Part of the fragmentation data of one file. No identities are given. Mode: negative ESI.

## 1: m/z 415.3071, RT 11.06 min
```text
96.9611/100
292.0551/3
394.6815/3
109.8957/3
150.1684/3
```

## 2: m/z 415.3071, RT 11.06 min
```text
96.9611/100
292.0551/3
394.6815/3
109.8957/3
150.1684/3
```

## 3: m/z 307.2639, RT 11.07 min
```text
307.2641/100
```

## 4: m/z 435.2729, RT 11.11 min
```text
329.2490/100
105.0177/46
330.2521/16
279.2340/12
104.0216/5
285.2591/4
```

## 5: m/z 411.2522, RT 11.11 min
```text
329.2493/100
285.2593/9
305.2493/7
411.2525/7
105.0177/5
330.2529/4
```

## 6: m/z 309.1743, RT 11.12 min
```text
309.1742/100
96.9610/4
204.9900/4
80.9655/3
134.9925/2
224.9959/2
129.1005/2
118.8784/2
145.0111/2
79.9193/2
```

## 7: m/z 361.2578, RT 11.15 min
```text
105.0177/100
255.2333/95
279.2334/42
317.2857/25
256.2373/10
139.1131/9
110.0450/7
104.9631/6
104.0853/6
```

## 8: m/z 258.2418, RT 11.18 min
```text
258.2420/100
217.1780/2
137.1604/2
118.8576/2
```

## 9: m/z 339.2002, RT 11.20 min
```text
339.2005/100
256.2365/5
257.2393/4
255.2332/1
296.0108/1
295.3022/1
183.0127/1
112.0384/1
261.3079/1
```

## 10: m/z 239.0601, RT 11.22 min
```text
223.0288/100
91.0229/4
```

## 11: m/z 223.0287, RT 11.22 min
```text
223.0288/100
141.0173/2
```

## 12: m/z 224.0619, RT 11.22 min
```text
224.0619/100
96.9610/15
```

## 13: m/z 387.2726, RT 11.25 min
```text
281.2490/100
105.0177/93
104.0216/17
282.2520/14
305.2490/4
```

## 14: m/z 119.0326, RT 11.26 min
```text
101.9248/100
101.0057/84
75.9044/50
```

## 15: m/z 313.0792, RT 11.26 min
```text
126.9053/100
253.1101/30
91.0230/27
```

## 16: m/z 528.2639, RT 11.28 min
```text
528.2645/100
448.3077/50
449.3109/3
```

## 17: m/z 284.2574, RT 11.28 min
```text
284.2578/100
256.1177/3
78.9596/2
242.1016/1
```

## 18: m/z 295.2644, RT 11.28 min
```text
295.2643/100
230.9867/1
254.9868/1
```

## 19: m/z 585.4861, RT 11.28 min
```text
281.2490/100
585.4878/34
```

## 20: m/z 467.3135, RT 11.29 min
```text
467.3137/100
449.3625/5
460.8737/3
407.7767/3
448.8899/3
223.1691/2
299.0549/2
118.0912/2
126.1369/2
407.2440/2
82.9560/2
76.9693/2
```

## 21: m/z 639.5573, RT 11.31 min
```text
281.2491/100
```

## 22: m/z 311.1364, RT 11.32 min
```text
183.0118/100
```

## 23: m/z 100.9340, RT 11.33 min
```text
100.9340/100
99.9266/46
101.0249/1
101.0054/1
```

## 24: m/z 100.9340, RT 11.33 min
```text
100.9340/100
99.9266/46
101.0249/1
101.0054/1
```

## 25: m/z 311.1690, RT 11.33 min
```text
311.1691/100
183.0118/2
```

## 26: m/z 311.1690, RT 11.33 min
```text
311.1691/100
183.0118/2
```

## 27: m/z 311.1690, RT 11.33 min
```text
311.1691/100
183.0118/2
```

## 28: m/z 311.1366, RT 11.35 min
```text
183.0118/100
```

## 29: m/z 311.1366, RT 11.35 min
```text
183.0118/100
```

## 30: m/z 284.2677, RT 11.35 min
```text
284.2679/100
78.9595/1
```

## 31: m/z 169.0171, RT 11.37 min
```text
154.9995/100
112.0167/97
87.0092/96
136.9891/60
155.9154/44
151.8161/41
```

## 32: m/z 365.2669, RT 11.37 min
```text
283.2639/100
365.2667/17
```

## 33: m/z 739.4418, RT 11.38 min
```text
521.2750/100
739.4430/58
303.1088/19
83.0143/19
205.1595/13
479.2641/11
279.2326/4
389.2337/3
522.2780/3
```

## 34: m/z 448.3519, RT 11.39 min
```text
284.2679/100
283.2641/90
319.9217/81
269.9954/75
440.2095/74
151.9081/71
94.8816/70
246.9085/68
```

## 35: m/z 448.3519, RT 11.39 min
```text
284.2679/100
283.2641/90
319.9217/81
269.9954/75
440.2095/74
151.9081/71
94.8816/70
246.9085/68
```

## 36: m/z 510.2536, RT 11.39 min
```text
96.9612/100
```

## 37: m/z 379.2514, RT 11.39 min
```text
283.2639/100
284.2673/6
```

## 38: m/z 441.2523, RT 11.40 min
```text
441.2529/100
283.2642/5
399.2422/3
284.2679/1
91.9796/1
171.1462/1
357.9523/1
204.1029/1
```

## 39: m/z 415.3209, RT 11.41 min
```text
415.3213/100
```

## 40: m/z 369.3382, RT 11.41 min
```text
96.9612/100
98.9570/4
369.3383/3
```
